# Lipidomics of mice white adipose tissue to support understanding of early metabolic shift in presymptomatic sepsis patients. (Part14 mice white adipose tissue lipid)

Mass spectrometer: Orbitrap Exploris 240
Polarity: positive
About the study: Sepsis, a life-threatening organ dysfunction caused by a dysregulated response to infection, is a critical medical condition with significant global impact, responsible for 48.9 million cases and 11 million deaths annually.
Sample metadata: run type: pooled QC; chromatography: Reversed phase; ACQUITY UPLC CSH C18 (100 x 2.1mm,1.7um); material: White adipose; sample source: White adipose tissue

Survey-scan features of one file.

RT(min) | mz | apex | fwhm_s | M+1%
13.72 | 671.523 | 2.9e6 | 3 | -
13.72 | 1268.253 | 2.8e6 | 5 | -
13.72 | 1300.340 | 2.6e6 | 10 | 48
13.72 | 751.527 | 2.5e6 | 3 | 39
13.72 | 1346.239 | 2.5e6 | 16 | -
13.72 | 786.660 | 2.2e6 | 5 | -
13.72 | 1270.243 | 2.0e6 | 7 | -
13.72 | 1267.262 | 1.8e6 | 3 | -
13.72 | 722.528 | 1.7e6 | 16 | -
13.72 | 1266.259 | 1.3e6 | 3 | -
13.72 | 1326.315 | 1.1e6 | 4 | -
13.72 | 687.498 | 1.1e6 | 5 | -
13.72 | 1323.325 | 1.0e6 | 3 | -
13.72 | 1282.295 | 7.2e5 | 3 | -
13.72 | 554.176 | 6.7e5 | 14 | -
13.72 | 1290.265 | 6.5e5 | 5 | -
13.73 | 1414.221 | 2.5e6 | 4 | 140
13.73 | 758.630 | 1.9e6 | 3 | 55
13.73 | 1187.022 | 1.6e6 | 3 | -
13.73 | 772.646 | 1.6e6 | 5 | 51
13.73 | 1428.238 | 1.6e6 | 5 | 118
13.73 | 708.512 | 1.5e6 | 14 | -
13.73 | 694.598 | 7.2e5 | 3 | -
13.73 | 1119.341 | 6.3e5 | 6 | -
13.74 | 1117.356 | 1.8e6 | 6 | -
13.74 | 1401.302 | 1.6e6 | 12 | 84
13.74 | 1174.287 | 1.5e6 | 3 | -
13.74 | 679.482 | 1.3e6 | 3 | -
13.74 | 800.661 | 1.2e6 | 4 | -
13.74 | 704.213 | 7.7e5 | 14 | -
13.74 | 1345.333 | 6.9e5 | 8 | -
13.75 | 633.486 | 8.2e6 | 3 | 45
13.75 | 577.519 | 5.8e6 | 4 | 38
13.75 | 950.324 | 4.7e6 | 3 | 73
13.75 | 1324.172 | 4.3e6 | 3 | 109
13.75 | 816.648 | 4.1e6 | 8 | 58
13.75 | 842.663 | 3.5e6 | 5 | 41
13.75 | 595.530 | 3.2e6 | 5 | 49
13.75 | 965.340 | 2.5e6 | 3 | -
13.75 | 313.274 | 2.4e6 | 5 | -
13.75 | 1206.295 | 2.0e6 | 9 | -
13.75 | 1343.337 | 1.9e6 | 10 | -
13.75 | 1122.221 | 1.8e6 | 7 | 52
13.75 | 654.603 | 1.7e6 | 3 | -
13.75 | 702.213 | 1.6e6 | 16 | -
13.75 | 1044.221 | 1.5e6 | 10 | -
13.75 | 978.353 | 1.5e6 | 3 | 96
13.75 | 685.499 | 1.4e6 | 4 | -
13.75 | 756.590 | 9.0e5 | 3 | -
13.75 | 668.618 | 8.8e5 | 6 | -
13.75 | 372.102 | 7.0e5 | 3 | -
13.75 | 1131.365 | 6.9e5 | 5 | -
13.76 | 704.583 | 6.2e6 | 4 | 47
13.76 | 662.572 | 5.4e6 | 3 | 46
13.76 | 1284.274 | 4.2e6 | 29 | 121
13.76 | 1338.188 | 3.6e6 | 3 | 121
13.76 | 680.481 | 3.0e6 | 19 | -
13.76 | 964.338 | 2.5e6 | 3 | -
13.76 | 1345.241 | 2.3e6 | 14 | -
13.76 | 667.528 | 2.1e6 | 4 | 48
13.76 | 723.555 | 1.4e6 | 3 | -
13.76 | 628.195 | 1.4e6 | 17 | 55
13.76 | 1319.073 | 1.4e6 | 3 | -
13.76 | 709.540 | 1.3e6 | 3 | -
13.76 | 746.630 | 1.2e6 | 4 | -
13.76 | 1213.271 | 8.8e5 | 10 | -
13.76 | 1311.256 | 7.4e5 | 8 | -
13.77 | 1447.160 | 7.4e6 | 6 | 121
13.77 | 718.598 | 4.6e6 | 4 | -
13.77 | 1238.054 | 2.9e6 | 3 | 85
13.77 | 1207.295 | 2.5e6 | 10 | -
13.77 | 1027.281 | 2.1e6 | 3 | 88
13.77 | 1026.282 | 1.7e6 | 5 | -
13.77 | 760.644 | 1.2e6 | 4 | -
13.77 | 892.680 | 1.0e6 | 5 | 67
13.78 | 1446.159 | 5.2e6 | 6 | -
13.78 | 908.280 | 4.3e6 | 8 | 88
13.78 | 1208.284 | 3.8e6 | 10 | 96
13.78 | 931.216 | 2.7e6 | 3 | 53
13.78 | 945.201 | 2.6e6 | 5 | 75
13.78 | 930.223 | 2.5e6 | 5 | -
13.78 | 866.662 | 2.2e6 | 4 | 62
13.78 | 1264.348 | 9.9e5 | 10 | 112
13.78 | 1046.216 | 7.8e5 | 8 | -
13.78 | 1405.203 | 6.2e5 | 7 | -
13.79 | 952.302 | 8.0e6 | 6 | 84
13.79 | 817.193 | 2.4e6 | 4 | 81
13.79 | 1244.168 | 2.0e6 | 8 | -
13.79 | 693.563 | 1.9e6 | 3 | -
13.79 | 1042.226 | 1.4e6 | 10 | -
13.79 | 705.494 | 1.1e6 | 4 | -
13.79 | 764.574 | 1.1e6 | 15 | -
13.79 | 834.219 | 8.0e5 | 10 | -
13.79 | 1256.192 | 7.2e5 | 10 | -
13.79 | 1181.296 | 6.6e5 | 4 | -
13.80 | 1264.066 | 8.1e6 | 3 | 90
13.80 | 684.556 | 6.5e6 | 3 | 54
13.80 | 339.289 | 5.4e6 | 6 | 23
13.80 | 603.534 | 4.9e6 | 5 | 56
13.80 | 621.546 | 3.7e6 | 4 | -
13.80 | 688.610 | 2.4e6 | 3 | 31
13.80 | 1024.219 | 2.2e6 | 4 | 95
13.80 | 1023.219 | 2.0e6 | 4 | -
13.80 | 689.513 | 1.5e6 | 3 | -
13.80 | 1348.237 | 1.4e6 | 14 | -
13.80 | 848.272 | 1.1e6 | 5 | -
13.80 | 849.273 | 1.1e6 | 5 | -
13.80 | 907.245 | 9.9e5 | 3 | -
13.80 | 711.515 | 9.5e5 | 3 | -
13.80 | 667.607 | 9.5e5 | 3 | -
13.80 | 1358.308 | 9.3e5 | 9 | 101
13.80 | 1460.213 | 8.8e5 | 6 | 120
13.80 | 1159.183 | 6.8e5 | 8 | -
13.80 | 1155.184 | 6.8e5 | 8 | -
13.81 | 1223.327 | 2.7e6 | 3 | 117
13.81 | 680.619 | 2.6e6 | 5 | 39
13.81 | 1357.310 | 6.9e5 | 7 | -
13.82 | 663.454 | 4.7e6 | 18 | 46
13.82 | 1222.328 | 1.9e6 | 4 | -
13.82 | 1279.385 | 1.1e6 | 3 | -
13.82 | 1403.303 | 1.0e6 | 14 | 81
13.82 | 1086.283 | 9.5e5 | 3 | 71
13.82 | 1100.299 | 7.1e5 | 7 | -
13.82 | 565.567 | 6.8e5 | 12 | -
13.84 | 1344.240 | 1.9e6 | 15 | -
13.84 | 1360.298 | 8.5e5 | 12 | -
13.84 | 1197.138 | 8.1e5 | 4 | -
13.84 | 748.644 | 6.7e5 | 10 | -
13.85 | 1204.239 | 6.0e6 | 5 | 98
13.85 | 1142.220 | 3.8e6 | 4 | 90
13.85 | 1108.398 | 3.7e6 | 3 | 106
13.85 | 738.550 | 2.9e6 | 41 | -
13.85 | 1370.163 | 2.6e6 | 3 | 126
13.85 | 1203.227 | 1.9e6 | 5 | -
13.85 | 1426.224 | 1.5e6 | 3 | 136
13.85 | 868.677 | 1.3e6 | 7 | -
13.85 | 360.363 | 1.2e6 | 14 | -
13.85 | 1072.226 | 1.2e6 | 6 | -
13.85 | 1307.255 | 1.0e6 | 7 | 96
13.85 | 774.661 | 9.8e5 | 3 | -
13.85 | 652.623 | 9.7e5 | 3 | -
13.85 | 1432.230 | 9.6e5 | 5 | -
13.85 | 1101.301 | 9.1e5 | 7 | -
13.86 | 1264.205 | 7.5e6 | 5 | 122
13.86 | 1278.223 | 6.7e6 | 5 | 125
13.86 | 718.598 | 5.5e6 | 4 | 52
13.86 | 1218.257 | 5.0e6 | 5 | 101
13.86 | 1102.317 | 2.5e6 | 3 | -
13.86 | 622.544 | 2.4e6 | 7 | 50
13.86 | 1104.316 | 2.3e6 | 3 | -
13.86 | 594.582 | 2.1e6 | 3 | -
13.86 | 666.639 | 1.4e6 | 5 | 53
13.86 | 1262.192 | 1.4e6 | 6 | 120
13.86 | 1070.223 | 1.2e6 | 3 | -
13.86 | 723.553 | 1.1e6 | 3 | -
13.86 | 1120.328 | 1.1e6 | 5 | -
13.86 | 1198.139 | 1.1e6 | 5 | 81
13.86 | 696.239 | 1.1e6 | 3 | -
13.86 | 1202.227 | 1.0e6 | 5 | -
13.86 | 1084.185 | 9.7e5 | 3 | 86
13.86 | 548.504 | 8.0e5 | 5 | -
13.86 | 1248.289 | 7.8e5 | 5 | -
13.86 | 627.496 | 7.7e5 | 3 | -
13.86 | 774.601 | 7.4e5 | 5 | -
13.86 | 734.629 | 7.2e5 | 6 | -
13.86 | 1046.324 | 7.1e5 | 3 | -
13.86 | 1102.197 | 6.6e5 | 3 | -
13.86 | 1217.238 | 6.4e5 | 4 | -
13.87 | 1158.363 | 3.2e6 | 5 | 109
13.87 | 692.583 | 3.1e6 | 7 | 51
13.87 | 650.608 | 3.0e6 | 3 | 42
13.87 | 842.664 | 3.0e6 | 5 | 51
13.87 | 1257.107 | 2.7e6 | 4 | 116
13.87 | 1039.250 | 2.5e6 | 4 | 87
13.87 | 1118.335 | 2.3e6 | 8 | -
13.87 | 632.598 | 2.0e6 | 3 | 33
13.87 | 949.200 | 1.8e6 | 4 | 76
13.87 | 810.681 | 1.7e6 | 4 | 64
13.87 | 1245.132 | 1.3e6 | 4 | -
13.87 | 1192.237 | 1.1e6 | 6 | -
13.87 | 1306.254 | 6.6e5 | 4 | -
13.88 | 1267.268 | 8.4e6 | 5 | -
13.88 | 815.700 | 4.2e6 | 5 | 60
13.88 | 1322.329 | 2.2e6 | 6 | 80
13.88 | 672.591 | 9.7e5 | 4 | -
13.88 | 1045.219 | 8.4e5 | 15 | -
13.88 | 978.354 | 6.6e5 | 3 | -
13.89 | 1289.271 | 1.3e6 | 15 | -
13.89 | 784.667 | 1.3e6 | 3 | -
13.89 | 1043.226 | 1.2e6 | 15 | -
13.89 | 697.538 | 9.8e5 | 6 | -
13.89 | 802.688 | 7.8e5 | 3 | -
13.90 | 669.543 | 7.2e6 | 3 | 42
13.90 | 1054.220 | 3.3e6 | 3 | -
13.90 | 1056.218 | 2.3e6 | 3 | -
13.90 | 1068.240 | 2.1e6 | 3 | 89
13.90 | 789.685 | 1.9e6 | 3 | -
13.90 | 1052.209 | 1.4e6 | 3 | 84
13.90 | 892.208 | 8.0e5 | 4 | -
13.91 | 698.256 | 6.3e6 | 3 | 61
13.91 | 1287.271 | 3.9e6 | 29 | -
13.91 | 1342.337 | 3.4e6 | 14 | -
13.91 | 1388.286 | 1.8e6 | 3 | -
13.91 | 1283.304 | 1.2e6 | 6 | -
13.92 | 1105.317 | 1.5e6 | 6 | -
13.92 | 1141.204 | 1.3e6 | 8 | -
13.92 | 1280.319 | 9.9e5 | 3 | 76
13.93 | 1261.372 | 5.4e6 | 5 | -
13.93 | 1247.357 | 4.6e6 | 4 | -
13.94 | 1224.528 | 6.6e6 | 3 | -
13.94 | 299.062 | 6.5e6 | 7 | 27
13.94 | 1311.197 | 6.0e6 | 4 | 84
13.94 | 268.978 | 4.5e6 | 5 | -
13.94 | 429.089 | 4.4e6 | 6 | -
13.94 | 285.010 | 4.0e6 | 6 | -
13.94 | 1080.286 | 3.4e6 | 4 | -
13.94 | 1086.322 | 3.3e6 | 3 | 100
13.94 | 305.092 | 2.9e6 | 4 | -
13.94 | 305.841 | 2.6e6 | 3 | -
13.94 | 305.831 | 2.3e6 | 3 | -
13.94 | 308.026 | 1.7e6 | 6 | -
13.96 | 1224.196 | 6.6e6 | 3 | -
13.96 | 1310.197 | 4.1e6 | 5 | -
13.96 | 1205.323 | 3.7e6 | 3 | 116
13.96 | 305.342 | 3.3e6 | 3 | -
13.96 | 1366.259 | 3.2e6 | 5 | 86
13.96 | 371.101 | 3.2e6 | 7 | -
13.96 | 305.591 | 2.7e6 | 3 | -
13.96 | 445.120 | 2.4e6 | 4 | -
13.96 | 305.580 | 2.3e6 | 3 | -
13.96 | 1329.307 | 1.8e6 | 8 | -
13.97 | 1116.244 | 8.4e6 | 3 | -
13.97 | 1173.306 | 5.8e6 | 4 | 112
13.97 | 1172.306 | 4.3e6 | 5 | -
13.97 | 1178.293 | 2.9e6 | 5 | -
13.97 | 1163.284 | 2.9e6 | 8 | -
13.97 | 225.043 | 2.5e6 | 5 | -
13.99 | 1387.290 | 4.5e6 | 9 | -
13.99 | 430.089 | 1.9e6 | 4 | -
13.99 | 1195.229 | 1.6e6 | 5 | -
14.00 | 1082.376 | 8.1e6 | 3 | 97
14.00 | 1041.191 | 6.8e6 | 3 | 84
14.00 | 1041.482 | 6.7e6 | 3 | -
14.00 | 964.254 | 5.5e6 | 3 | 91
14.00 | 963.254 | 5.2e6 | 3 | -
14.00 | 1041.451 | 3.9e6 | 3 | -
14.00 | 936.306 | 3.9e6 | 3 | 88
14.00 | 982.295 | 3.7e6 | 3 | -
14.00 | 1242.173 | 2.7e6 | 3 | -
14.00 | 1081.361 | 2.6e6 | 3 | -
14.00 | 1288.270 | 2.3e6 | 13 | -
14.00 | 1067.351 | 2.1e6 | 3 | -
14.00 | 1278.221 | 1.9e6 | 3 | -
14.00 | 1025.311 | 1.7e6 | 3 | 75
14.00 | 680.583 | 1.4e6 | 3 | -
14.01 | 1446.257 | 6.1e6 | 5 | 59
14.01 | 564.645 | 4.3e6 | 3 | -
14.01 | 983.296 | 3.9e6 | 3 | 79
14.01 | 1280.224 | 3.2e6 | 3 | -
14.01 | 1341.339 | 2.2e6 | 9 | -
14.01 | 660.556 | 1.7e6 | 3 | -
14.01 | 1151.321 | 1.7e6 | 4 | -
14.01 | 1430.242 | 1.6e6 | 3 | -
14.02 | 1323.323 | 7.0e6 | 6 | 124
14.02 | 1252.221 | 2.4e6 | 4 | -
14.02 | 624.556 | 2.1e6 | 3 | -
14.02 | 1254.224 | 2.0e6 | 3 | -
14.02 | 1308.295 | 1.9e6 | 5 | 101
14.02 | 1251.227 | 1.8e6 | 4 | -
14.02 | 1281.312 | 1.6e6 | 6 | -
14.02 | 1393.187 | 1.5e6 | 4 | -
14.02 | 1343.337 | 1.4e6 | 8 | -
14.02 | 1312.299 | 1.2e6 | 5 | -
14.03 | 966.317 | 3.9e6 | 4 | -
14.03 | 968.316 | 3.6e6 | 4 | 64
14.03 | 1282.309 | 2.7e6 | 12 | 63
14.03 | 1370.267 | 2.0e6 | 10 | -
14.03 | 1160.362 | 1.7e6 | 3 | 92
14.03 | 1158.364 | 1.5e6 | 3 | -
14.03 | 1289.270 | 1.5e6 | 5 | -
14.03 | 850.252 | 1.4e6 | 10 | 68
14.03 | 1196.223 | 1.2e6 | 9 | -
14.04 | 1117.341 | 5.0e6 | 8 | 96
14.04 | 1199.137 | 2.3e6 | 5 | 83
14.04 | 1177.037 | 1.7e6 | 3 | -
14.04 | 1178.383 | 1.5e6 | 3 | -
14.04 | 1247.286 | 1.0e6 | 3 | -
14.05 | 1207.301 | 7.1e6 | 4 | 113
14.05 | 730.598 | 5.1e6 | 3 | 38
14.05 | 1103.318 | 4.8e6 | 5 | 87
14.05 | 1102.317 | 4.2e6 | 5 | -
14.05 | 1080.240 | 2.9e6 | 5 | -
14.05 | 1202.226 | 2.5e6 | 3 | 95
14.05 | 1370.363 | 2.4e6 | 6 | 119
14.05 | 1197.139 | 2.1e6 | 5 | 91
14.05 | 1079.232 | 2.0e6 | 3 | -
14.05 | 1040.256 | 1.8e6 | 3 | -
14.05 | 924.271 | 1.6e6 | 26 | -
14.05 | 1039.251 | 1.5e6 | 4 | -
14.05 | 949.200 | 1.5e6 | 3 | 84
14.05 | 786.661 | 1.4e6 | 3 | 50
14.05 | 876.267 | 1.4e6 | 3 | -
14.05 | 877.267 | 1.3e6 | 3 | -
14.05 | 735.553 | 1.2e6 | 3 | -
14.05 | 1345.241 | 1.2e6 | 11 | -
14.05 | 1447.159 | 1.0e6 | 8 | -
14.05 | 1213.280 | 9.2e5 | 3 | -
14.06 | 1206.303 | 4.1e6 | 3 | -
14.06 | 1081.235 | 3.5e6 | 5 | 62
14.06 | 1095.216 | 2.5e6 | 4 | 96
14.06 | 1159.184 | 2.5e6 | 4 | 107
14.06 | 925.272 | 1.6e6 | 11 | -
14.06 | 1140.733 | 1.4e6 | 3 | 75
14.06 | 1347.240 | 8.2e5 | 8 | -
14.06 | 1449.159 | 8.0e5 | 9 | -
14.07 | 666.687 | 1.9e6 | 5 | 37
14.07 | 1190.378 | 1.2e6 | 4 | -
14.07 | 831.696 | 8.5e5 | 3 | 59
14.07 | 1402.241 | 8.2e5 | 8 | -
14.08 | 966.225 | 5.3e6 | 4 | 96
14.08 | 1478.242 | 3.7e6 | 10 | -
14.08 | 1476.242 | 2.2e6 | 10 | -
14.08 | 1480.242 | 2.1e6 | 9 | 71
14.08 | 593.598 | 1.6e6 | 5 | 46
14.08 | 654.566 | 9.7e5 | 5 | -
14.08 | 723.532 | 7.5e5 | 10 | -
14.08 | 1250.293 | 7.0e5 | 4 | 94
14.08 | 1043.230 | 6.3e5 | 3 | -
14.10 | 1027.282 | 1.4e6 | 3 | 87
14.10 | 1026.282 | 1.2e6 | 3 | -
14.10 | 652.588 | 1.1e6 | 3 | -
14.10 | 1132.276 | 9.2e5 | 10 | 92
14.11 | 636.556 | 1.8e6 | 4 | 52
14.11 | 641.512 | 1.1e6 | 3 | -
14.11 | 685.435 | 8.7e5 | 9 | 53
14.11 | 1433.329 | 7.7e5 | 5 | -
14.11 | 1461.213 | 6.3e5 | 6 | -
14.12 | 1141.208 | 2.1e6 | 6 | -
14.12 | 702.214 | 1.8e6 | 19 | -
14.12 | 1140.206 | 1.7e6 | 5 | -
14.12 | 1296.351 | 1.6e6 | 3 | -
14.12 | 1137.173 | 1.2e6 | 8 | -
14.12 | 1421.274 | 1.0e6 | 9 | -
14.12 | 1196.313 | 8.9e5 | 5 | -
14.12 | 704.213 | 8.2e5 | 10 | -
14.12 | 652.624 | 6.7e5 | 3 | -
14.12 | 1463.211 | 6.2e5 | 7 | -
14.13 | 1159.290 | 6.1e6 | 4 | 92
14.13 | 1158.288 | 5.1e6 | 4 | -
14.13 | 738.577 | 4.5e6 | 3 | -
14.13 | 774.661 | 3.4e6 | 4 | 48
14.13 | 1250.224 | 3.0e6 | 5 | 111
14.13 | 1298.348 | 2.0e6 | 4 | 82
14.13 | 1142.265 | 2.0e6 | 3 | 89
14.13 | 1100.220 | 1.5e6 | 3 | 105
14.13 | 708.512 | 1.5e6 | 10 | 64
14.13 | 1138.172 | 1.4e6 | 6 | -
14.13 | 1010.253 | 1.3e6 | 5 | 102
14.13 | 1307.292 | 1.1e6 | 5 | -
14.13 | 1118.081 | 9.7e5 | 3 | -
14.13 | 1306.291 | 8.4e5 | 3 | -
14.13 | 852.250 | 7.9e5 | 11 | -
14.13 | 1117.408 | 6.9e5 | 3 | -
14.13 | 629.195 | 6.2e5 | 9 | -
14.14 | 1137.252 | 8.6e6 | 5 | -
14.14 | 788.676 | 7.6e6 | 4 | 51
14.14 | 1190.309 | 6.2e6 | 5 | 117
14.14 | 753.543 | 5.9e6 | 4 | 44
14.14 | 1262.357 | 4.1e6 | 3 | 105
14.14 | 760.644 | 4.0e6 | 4 | 43
14.14 | 1354.250 | 2.0e6 | 5 | 124
14.14 | 1249.336 | 1.1e6 | 3 | -
14.14 | 1142.196 | 9.2e5 | 5 | -
14.14 | 1158.185 | 8.5e5 | 5 | -
14.15 | 982.253 | 3.8e6 | 4 | 66
14.15 | 1025.342 | 3.0e6 | 3 | 62
14.15 | 1024.341 | 2.6e6 | 3 | -
14.15 | 1053.372 | 1.7e6 | 3 | 96
14.15 | 1195.314 | 1.6e6 | 5 | -
14.15 | 1052.372 | 1.6e6 | 3 | -
14.15 | 1038.355 | 1.3e6 | 3 | 79
14.15 | 1155.185 | 1.1e6 | 6 | 97
14.15 | 1475.341 | 7.5e5 | 7 | -
14.15 | 1462.213 | 6.9e5 | 8 | -
14.15 | 1314.298 | 6.7e5 | 6 | -
14.16 | 646.614 | 8.2e6 | 4 | 48
14.16 | 686.606 | 7.5e6 | 4 | 46
14.16 | 722.528 | 1.7e6 | 12 | -
14.16 | 737.713 | 1.7e6 | 4 | 45
14.16 | 681.484 | 1.5e6 | 13 | -
14.16 | 1100.304 | 1.4e6 | 5 | 104
14.16 | 1152.309 | 8.2e5 | 4 | -
14.16 | 1071.135 | 7.6e5 | 5 | -
14.16 | 238.099 | 7.5e5 | 10 | -
14.17 | 1204.237 | 7.6e6 | 3 | 100
14.17 | 1219.257 | 6.4e6 | 4 | -
14.17 | 1221.255 | 4.8e6 | 3 | -
14.17 | 1203.227 | 3.2e6 | 3 | -
14.17 | 1182.416 | 3.1e6 | 3 | 106
14.17 | 1202.226 | 2.6e6 | 3 | -
